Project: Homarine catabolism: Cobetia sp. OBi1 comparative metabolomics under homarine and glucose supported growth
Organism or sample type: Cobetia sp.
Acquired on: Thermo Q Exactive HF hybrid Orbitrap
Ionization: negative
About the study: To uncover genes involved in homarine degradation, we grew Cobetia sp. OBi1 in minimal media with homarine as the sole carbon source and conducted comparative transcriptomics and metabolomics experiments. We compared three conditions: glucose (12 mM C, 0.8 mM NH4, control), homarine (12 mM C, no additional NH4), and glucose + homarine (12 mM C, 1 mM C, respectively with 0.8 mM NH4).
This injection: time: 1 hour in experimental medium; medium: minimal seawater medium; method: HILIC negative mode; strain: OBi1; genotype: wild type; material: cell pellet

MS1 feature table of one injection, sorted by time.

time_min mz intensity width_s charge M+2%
4.26 98.024 2.1e5 52 - -
4.26 214.082 2.1e5 9 - -
4.26 126.877 9.3e4 5 - -
4.26 61.017 7.7e4 16 - -
4.26 212.017 5.6e4 68 - -
4.26 456.825 4.2e4 7 - -
4.28 249.977 2.4e5 327 - -
4.28 217.836 1.9e5 36 - -
4.29 126.930 1.2e5 20 - -
4.29 61.027 5.8e4 34 - -
4.29 103.014 3.7e4 12 - -
4.31 61.115 1.9e5 39 - -
4.31 249.970 8.0e4 124 - -
4.31 127.275 7.1e4 15 - -
4.31 126.535 6.9e4 15 - -
4.31 91.039 3.6e4 12 - -
4.33 226.830 1.4e5 15 - -
4.33 276.800 1.4e5 18 - -
4.33 89.023 1.2e5 157 - -
4.33 327.907 1.1e5 11 - -
4.33 648.255 7.7e4 17 - -
4.33 299.876 6.4e4 6 - -
4.33 302.867 6.1e4 20 - -
4.33 648.223 6.1e4 22 - -
4.34 261.096 2.3e5 38 - -
4.34 115.075 1.5e5 51 - -
4.34 433.920 1.0e5 15 - -
4.34 61.036 7.6e4 30 - -
4.34 179.056 3.3e4 31 - -
4.34 368.934 3.0e4 8 - -
4.36 133.051 2.7e5 6 - -
4.36 118.040 2.0e5 6 - -
4.36 131.035 1.9e5 11 - -
4.36 136.051 1.9e5 6 - -
4.36 110.035 1.8e5 8 - -
4.36 122.035 1.7e5 5 - -
4.36 124.051 1.7e5 7 - -
4.36 97.040 1.3e5 8 - -
4.36 157.051 1.3e5 10 - -
4.36 90.009 1.1e5 14 - -
